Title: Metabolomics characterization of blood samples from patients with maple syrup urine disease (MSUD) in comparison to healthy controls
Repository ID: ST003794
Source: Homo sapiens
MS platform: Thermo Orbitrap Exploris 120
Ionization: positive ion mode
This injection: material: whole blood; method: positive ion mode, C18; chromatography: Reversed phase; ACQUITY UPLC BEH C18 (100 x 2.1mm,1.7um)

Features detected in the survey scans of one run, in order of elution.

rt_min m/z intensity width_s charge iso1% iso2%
0.47 179.9820 1.0e6 10 - - -
0.47 260.0266 9.3e5 8 - - -
0.47 123.5942 8.7e5 3 - - -
0.47 172.0004 8.0e5 3 - - -
0.48 134.0447 1.2e7 3 - - -
0.48 102.0553 1.1e7 2 - - -
0.48 130.0862 1.0e7 3 - - -
0.48 341.9873 6.2e6 3 - - -
0.48 186.0161 6.1e6 2 - - -
0.48 207.9980 5.9e6 2 - - -
0.48 142.0473 5.9e6 3 - - -
0.48 192.0240 5.3e6 3 - - -
0.48 74.0605 5.2e6 2 - - -
0.48 221.1855 4.3e6 2 - - -
0.48 400.0500 1.9e6 2 - - -
0.48 327.9563 1.8e6 3 - - -
0.48 163.0712 1.7e6 3 - - -
0.48 248.0873 1.6e6 2 - - -
0.48 223.9719 1.2e6 6 - - -
0.48 290.1452 1.2e6 3 - - -
0.48 245.9536 1.2e6 2 - - -
0.48 115.0868 1.2e6 4 - - -
0.48 254.0187 1.2e6 3 - - -
0.48 312.9566 1.2e6 3 - - -
0.48 215.0557 1.1e6 4 - - -
0.48 333.9644 1.1e6 2 - - -
0.48 371.9724 9.9e5 3 - - -
0.48 242.0534 9.3e5 3 - - -
0.48 445.9719 9.0e5 2 - - -
0.48 190.0819 8.0e5 2 - - -
0.48 335.9226 7.9e5 7 - - -
0.49 236.0403 1.2e7 3 - - -
0.49 220.0665 1.2e7 2 - - -
0.49 365.1045 9.7e6 3 1 16 -
0.49 113.0711 9.2e6 2 - - -
0.49 381.0784 9.0e6 4 1 13 -
0.49 189.1343 6.4e6 2 - - -
0.49 118.0612 4.6e6 2 - - -
0.49 250.0929 3.6e6 3 - - -
0.49 252.0142 3.1e6 3 - - -
0.49 221.0182 3.0e6 4 - - -
0.49 298.0961 2.4e6 2 - - -
0.49 233.0627 2.4e6 2 - - -
0.49 355.9988 2.1e6 2 - - -
0.49 229.9799 1.8e6 4 - - -
0.49 177.0997 1.8e6 2 - - -
0.49 349.9381 1.8e6 2 - - -
0.49 340.0250 1.7e6 2 - - -
0.49 652.0510 1.6e6 2 - - -
0.49 200.0757 1.4e6 3 - - -
0.49 311.9824 1.3e6 2 - - -
0.49 365.9122 1.3e6 2 - - -
0.49 114.0551 1.2e6 2 - - -
0.49 205.0679 8.5e5 2 - - -
0.49 70.0656 1.1e7 1 - - -
0.49 511.0953 5.8e6 2 - - -
0.49 260.1963 4.2e6 3 - - -
0.49 137.0708 4.0e6 3 - - -
0.49 489.1139 3.4e6 2 - - -
0.49 346.0400 3.0e6 2 - - -
0.49 133.0971 2.8e6 6 - - -
0.49 177.0868 2.7e6 2 - - -
0.49 249.0366 2.3e6 2 - - -
0.49 533.0774 2.0e6 2 - - -
0.49 144.1017 1.9e6 7 - - -
0.49 549.0510 1.7e6 2 - - -
0.49 262.1030 1.6e6 3 - - -
0.49 668.0255 1.5e6 2 - - -
0.49 130.6021 1.2e6 2 - - -
0.49 300.0587 1.0e6 3 - - -
0.49 238.0386 8.1e5 3 - - -
0.50 173.0419 4.2e6 2 - - -
0.50 265.1112 3.7e6 3 - - -
0.50 114.0664 3.5e6 2 - - -
0.50 332.0943 3.5e6 2 - - -
0.50 170.0325 3.5e6 2 - - -
0.50 431.2352 2.8e6 3 - - -
0.50 154.0586 2.4e6 2 - - -
0.50 104.0709 1.5e6 8 - - -
0.50 235.0922 1.5e6 3 - - -
0.50 244.1651 1.4e6 2 - - -
0.50 354.0763 1.2e6 2 - - -
0.51 130.0862 9.2e6 7 - - -
0.51 154.0264 7.0e6 2 - - -
0.51 115.0367 4.8e6 4 - - -
0.51 133.0800 4.5e6 2 - - -
0.51 144.1256 4.3e6 3 - - -
0.51 160.0343 4.2e6 2 - - -
0.51 488.2564 3.6e6 2 - - -
0.51 317.1925 3.5e6 2 - - -
0.51 260.1712 3.3e6 3 - - -
0.51 351.0679 2.6e6 2 - - -
0.51 260.0526 2.6e6 2 - - -
0.51 244.0786 2.5e6 2 - - -
0.51 205.0816 2.2e6 3 - - -
0.51 288.2275 2.1e6 2 - - -
0.51 225.1317 2.0e6 2 - - -
0.51 335.0941 1.9e6 3 - - -
0.51 244.6320 1.9e6 2 - - -
0.51 273.0478 1.5e6 2 - - -
0.51 117.0678 1.5e6 2 - - -
0.51 388.2291 1.5e6 2 - - -
0.51 217.1656 1.5e6 2 - - -
0.51 71.0690 1.5e6 3 - - -
0.51 185.1282 1.4e6 3 - - -
0.51 161.0919 1.3e6 2 - - -
0.51 242.1147 1.2e6 3 - - -
0.51 290.1815 1.2e6 2 - - -
0.51 158.1287 1.2e6 3 - - -
0.51 374.2137 1.2e6 3 - - -
0.51 347.2027 1.0e6 2 - - -
0.51 301.1496 9.9e5 6 - - -
0.52 160.1330 1.3e7 2 - - -
0.52 224.1278 4.4e6 2 - - -
0.52 173.0920 3.8e6 3 - - -
0.52 370.0510 3.6e6 3 - - -
0.52 386.0462 2.3e6 2 - - -
0.52 384.9800 2.2e6 2 - - -
0.52 187.1075 2.1e6 6 - - -
0.52 134.0811 2.1e6 3 - - -
0.52 386.0250 1.8e6 3 - - -
0.52 369.0060 1.7e6 2 - - -
0.52 686.0968 1.5e6 2 - - -
0.52 402.0200 1.5e6 2 - - -
0.52 272.1711 1.3e6 4 - - -
0.52 244.1287 1.3e6 2 - - -
0.52 263.0869 1.2e6 3 - - -
0.52 369.2487 1.2e6 2 - - -
0.52 213.6262 1.1e6 2 - - -
0.52 564.0483 9.2e5 2 - - -
0.52 212.0639 8.9e5 7 - - -
0.52 386.5546 8.5e5 2 - - -
0.53 230.1859 6.5e6 4 - - -
0.53 85.0288 2.5e6 6 - - -
0.53 136.0746 1.8e6 3 - - -
0.53 194.1172 1.5e6 3 - - -
0.53 230.1131 1.4e6 4 - - -
0.53 160.9200 1.3e6 11 - - -
0.53 232.8962 1.0e6 3 - - -
0.53 296.8205 8.9e5 2 - - -
0.53 248.1487 8.7e5 2 - - -
0.54 291.0693 1.0e7 5 - - -
0.54 178.0238 1.5e6 4 - - -
0.54 102.1280 1.1e6 7 - - -
0.54 212.9572 8.1e5 2 - - -
0.55 140.0680 4.4e6 7 - - -
0.55 181.0094 2.2e6 5 - - -
0.55 162.0499 1.8e6 4 - - -
0.55 175.9984 1.1e6 6 - - -
0.55 357.9608 8.5e5 4 - - -
0.56 76.0398 5.3e6 9 - - -
0.56 278.8801 5.1e6 5 - - -
0.56 347.9951 3.3e6 3 - - -
0.56 262.9062 3.3e6 5 - - -
0.56 196.9833 1.7e6 6 - - -
0.56 333.9642 1.2e6 2 - - -
0.56 194.0220 1.1e6 5 - - -
0.56 358.8204 1.1e6 4 - - -
0.56 185.9900 1.0e6 3 - - -
0.56 242.0184 9.8e5 5 - - -
0.56 209.9958 9.6e5 2 - - -
0.56 313.9407 8.1e5 3 - - -
0.57 326.0132 8.6e6 4 - - -
0.57 135.0027 7.7e6 6 - - -
0.57 150.9766 3.8e6 3 - - -
0.57 294.8540 2.9e6 4 - - -
0.57 220.0366 2.6e6 3 - - -
0.57 352.0540 2.6e6 6 - - -
0.57 461.9454 1.8e6 3 - - -
0.57 226.0445 1.8e6 4 - - -
0.57 374.0358 1.5e6 5 - - -
0.57 349.9377 1.4e6 2 - - -
0.57 166.0578 1.3e6 4 - - -
0.57 366.0400 1.2e6 4 - - -
0.57 400.0501 1.1e6 4 - - -
0.57 83.0608 1.1e6 11 - - -
0.57 283.0322 9.8e5 4 - - -
0.57 414.8120 9.6e5 2 - - -
0.57 311.9822 9.3e5 3 - - -
0.57 134.0447 1.3e7 4 - - -
0.57 204.0628 4.1e6 5 - - -
0.57 149.0636 3.8e6 4 - - -
0.57 304.0313 2.8e6 3 - - -
0.57 344.0579 2.7e6 5 - - -
0.57 88.0396 2.7e6 4 - - -
0.57 368.0280 2.5e6 6 - - -
0.57 164.0081 2.1e6 10 - - -
0.57 186.0772 2.0e6 4 - - -
0.57 398.8384 1.9e6 4 - - -
0.57 390.0098 1.8e6 5 - - -
0.57 445.9718 1.7e6 3 - - -
0.57 91.0584 1.7e6 5 - - -
0.57 116.0756 1.7e6 3 - - -
0.57 116.0343 1.3e6 6 - - -
0.57 214.0109 1.2e6 4 - - -
0.57 310.1753 1.1e6 5 - - -
0.58 330.0721 1.1e7 6 1 13 -
0.58 123.0441 6.7e6 5 - - -
0.58 346.0468 6.1e6 6 - - -
0.58 134.0269 4.8e6 4 - - -
0.58 162.0758 2.5e6 4 - - -
0.58 218.1383 2.3e6 4 - - -
0.58 124.9998 2.3e6 5 - - -
0.58 142.0262 1.7e6 6 - - -
0.58 241.1543 1.6e6 5 - - -
0.58 318.1185 1.6e6 2 - - -
0.58 213.1230 1.6e6 6 - - -
0.58 88.0219 1.6e6 4 - - -
0.58 313.0287 1.5e6 5 - - -
0.58 192.0321 1.4e6 3 - - -
0.58 360.0318 1.3e6 5 - - -
0.58 152.0316 1.3e6 7 - - -
0.58 216.0626 1.2e6 5 - - -
0.58 87.0557 1.2e6 5 - - -
0.58 158.1174 1.1e6 5 - - -
0.58 184.0281 1.0e6 4 - - -
0.58 427.1075 1.0e6 3 - - -
0.58 71.0497 7.9e5 8 - - -
0.59 165.0544 1.3e7 4 - - -
0.59 198.0370 5.1e6 4 - - -
0.59 295.0656 4.5e6 4 - - -
0.59 119.0492 3.8e6 5 - - -
0.59 138.0427 3.6e6 4 - - -
0.59 311.0394 3.0e6 3 - - -
0.59 254.1243 2.5e6 3 - - -
0.59 189.1230 1.5e6 3 - - -
0.59 142.0346 1.5e6 3 - - -
0.59 271.0739 1.3e6 4 - - -
0.59 292.0726 1.2e6 5 - - -
0.59 74.0242 1.2e6 4 - - -
0.59 114.0551 1.0e6 5 - - -
0.59 248.0872 9.8e5 4 - - -
0.59 173.0782 9.3e5 6 - - -
0.59 284.0982 8.2e5 3 - - -
0.60 147.0438 2.9e6 5 - - -
0.60 269.0874 2.9e6 4 - - -
0.60 252.1085 1.7e6 5 - - -
0.60 652.0505 1.1e6 10 - - -
0.60 329.0029 9.7e5 5 - - -
0.60 322.0761 9.4e5 3 - - -
0.60 235.9927 9.3e5 5 - - -
0.60 99.5314 9.2e5 5 - - -
0.60 220.0188 8.8e5 4 - - -
0.60 82.0655 6.8e6 11 1 8 15
0.60 114.0915 3.7e6 8 - - -
0.60 91.0575 3.4e6 2 - - -
0.60 151.0578 1.1e6 5 - - -
0.60 153.0327 8.7e5 3 - - -
0.60 179.0482 8.1e5 3 - - -
0.61 136.0757 1.0e7 2 1 15 -
0.61 90.5262 2.6e6 4 - - -
0.61 75.0809 1.3e6 8 - - -
0.61 97.9916 1.2e6 3 - - -
0.61 177.9574 8.8e5 3 - - -
0.62 88.0760 5.2e6 5 - - -
0.62 142.0347 2.0e6 3 - - -
0.62 81.5210 1.3e6 3 - - -
0.62 668.0249 1.0e6 7 - - -
0.62 167.0126 9.2e5 3 - - -
0.62 271.0419 8.0e5 11 - - -
0.62 186.0435 7.9e5 5 - - -
0.63 105.0732 3.1e6 8 - - -
0.64 203.2227 8.6e6 3 1 11 -
0.64 119.0191 1.8e6 6 - - -
0.64 102.1154 1.1e6 2 - - -
0.64 120.9809 8.9e5 22 - - -
0.65 630.0695 1.1e6 11 - - -
0.65 90.0917 9.3e5 3 - - -
0.66 105.0035 3.5e6 3 - - -
0.66 157.0106 1.6e6 3 - - -
0.66 161.0656 1.1e6 8 - - -
0.66 426.9901 1.1e6 11 - - -
0.66 129.0397 8.6e5 11 - - -
0.67 161.0112 2.3e6 10 - - -
0.67 189.0968 2.2e6 8 - - -
0.67 145.0171 1.5e6 11 - - -
0.67 219.0172 1.3e6 8 - - -
0.67 450.0175 1.2e6 14 - - -
0.67 113.0085 9.4e5 9 - - -
0.67 73.0473 5.5e6 5 - - -
0.67 84.9601 3.0e6 24 - - -
0.67 428.0357 2.4e6 14 - - -
0.67 325.0423 1.5e6 4 - - -
0.67 265.0225 1.4e6 8 - - -
0.67 137.0515 1.1e6 2 - - -
0.67 113.0210 7.9e5 6 - - -
0.67 646.0414 7.8e5 9 - - -
0.68 177.0241 1.3e7 10 - - -
0.68 147.0500 4.0e6 8 1 13 -
0.68 193.0017 3.7e6 10 - - -
0.68 73.0653 3.6e6 83 - - -
0.68 219.0709 3.4e6 10 - - -
0.68 249.0449 2.7e6 8 - - -
0.68 102.9705 2.5e6 23 - - -
0.68 347.0242 2.4e6 5 - - -
0.68 179.0216 2.0e6 11 - - -
0.68 163.0275 1.3e6 8 - - -
0.68 362.9984 1.3e6 4 - - -
0.68 237.0276 1.0e6 8 - - -
0.69 103.1120 9.9e6 15 1 9 -
0.69 91.0577 8.5e6 15 - - -
0.69 121.0648 5.8e6 7 - - -
0.69 119.0856 3.5e6 19 - - -
0.69 223.0631 2.1e6 10 - - -
0.69 160.0140 1.8e6 9 - - -
0.69 145.0344 8.7e5 11 - - -
0.69 235.0484 7.9e5 10 - - -
0.70 174.9912 9.8e6 10 - - -
0.70 228.9953 2.8e6 11 - - -
0.70 254.1241 2.0e6 5 - - -
0.70 371.1004 1.4e6 10 - - -
0.70 244.9728 1.1e6 10 - - -
0.70 156.9744 1.1e6 8 - - -
0.71 226.9623 1.7e6 9 - - -
0.71 88.0761 6.2e6 38 - - -
0.71 178.0244 1.7e6 9 - - -
0.71 172.9520 1.2e6 19 - - -
0.71 205.0283 9.9e5 10 - - -
0.72 210.9848 2.0e6 11 - - -
0.72 154.9414 1.2e6 10 - - -
0.72 150.0262 1.1e6 5 - - -
0.72 166.9953 8.3e5 8 - - -
0.73 122.1256 2.6e6 20 - - -
0.73 256.9905 1.1e6 7 - - -
0.74 112.0506 2.0e6 4 - - -
0.74 324.0582 1.1e6 12 - - -
0.74 128.9859 1.0e6 8 - - -
0.74 158.1173 9.2e5 4 - - -
0.75 113.0346 1.2e7 8 1 5 22
0.75 333.0527 3.7e6 4 2 23 -
0.75 136.0617 3.6e6 3 - - -
0.75 665.0964 3.4e6 3 1 26 -
0.75 370.0512 1.5e6 4 - - -
0.75 386.0252 1.1e6 2 - - -
0.75 146.9962 9.1e5 9 - - -
0.75 364.0642 1.3e7 4 1 11 -
0.75 386.0461 3.1e6 4 - - -
0.75 131.0189 1.9e6 11 - - -
0.75 221.0503 1.8e6 9 - - -
0.75 402.0204 1.6e6 4 - - -
0.75 130.5257 1.4e6 8 - - -
0.75 230.1130 1.1e6 4 - - -
0.75 203.0397 1.0e6 10 - - -
0.75 139.5308 9.9e5 5 - - -
0.75 687.0798 9.5e5 2 - - -
0.75 158.0445 8.9e5 4 - - -
0.76 198.0369 4.2e6 5 - - -
0.76 102.0552 4.2e6 4 - - -
0.76 148.0424 4.1e6 6 - - -
0.76 176.0550 2.8e6 4 - - -
0.76 172.0400 2.7e6 10 - - -
0.76 124.0392 2.4e6 9 - - -
0.76 214.0107 1.6e6 4 - - -
0.76 203.1387 1.3e6 3 - - -
0.76 170.0121 9.8e5 6 - - -
0.76 233.0585 9.4e5 5 - - -
0.76 154.0346 8.3e5 7 - - -
0.76 188.0227 7.9e5 8 - - -
0.77 104.0530 1.1e7 6 1 6 -
0.77 346.0464 5.5e6 5 1 9 13
0.77 200.0400 3.4e6 14 - - -
0.77 87.0267 2.1e6 5 - - -
0.77 151.0576 1.6e6 5 - - -
0.77 106.0233 1.4e6 7 - - -
0.77 216.0175 1.3e6 11 - - -
0.78 136.0755 7.4e6 2 - - -
0.78 286.0960 3.7e6 4 - - -
0.78 368.0280 1.0e6 6 - - -
0.78 352.0540 1.0e6 4 - - -
0.78 130.0166 9.3e5 4 - - -
0.78 330.0720 8.8e6 6 1 12 -
0.78 137.0157 2.2e6 7 - - -
0.78 179.0481 1.6e6 6 - - -
0.78 96.0446 1.2e6 6 - - -
0.81 82.0655 9.3e6 5 - - -
0.82 137.0743 2.5e6 5 - - -
0.82 259.0931 1.9e6 8 - - -
0.82 102.0341 1.7e6 13 - - -
0.83 542.0671 1.3e6 7 - - -
0.84 91.0546 4.1e6 13 - - -
0.84 137.0393 2.8e6 8 - - -
0.84 124.0523 1.4e6 7 - - -
0.84 333.0628 1.3e6 6 - - -
0.84 150.0266 1.2e6 7 - - -
0.84 84.0952 9.9e5 7 - - -
0.84 137.0345 9.5e5 7 - - -
0.85 136.0756 9.3e6 4 - - -
0.85 664.1153 8.4e6 6 1 19 -
0.85 98.9844 8.2e6 5 - - -
0.85 332.5609 8.0e6 5 1 7 -
0.85 175.1075 3.8e6 7 - - -
0.85 123.0605 1.3e6 9 - - -
0.85 686.0974 1.3e6 7 - - -
0.85 225.1310 8.4e5 13 - - -
0.85 79.0183 2.4e6 18 - - -
0.85 97.9916 1.3e6 22 - - -
0.86 123.0597 1.3e6 3 - - -
0.86 296.0687 1.2e6 9 - - -
0.86 123.0308 1.1e6 5 - - -
0.86 175.9984 8.8e5 14 - - -
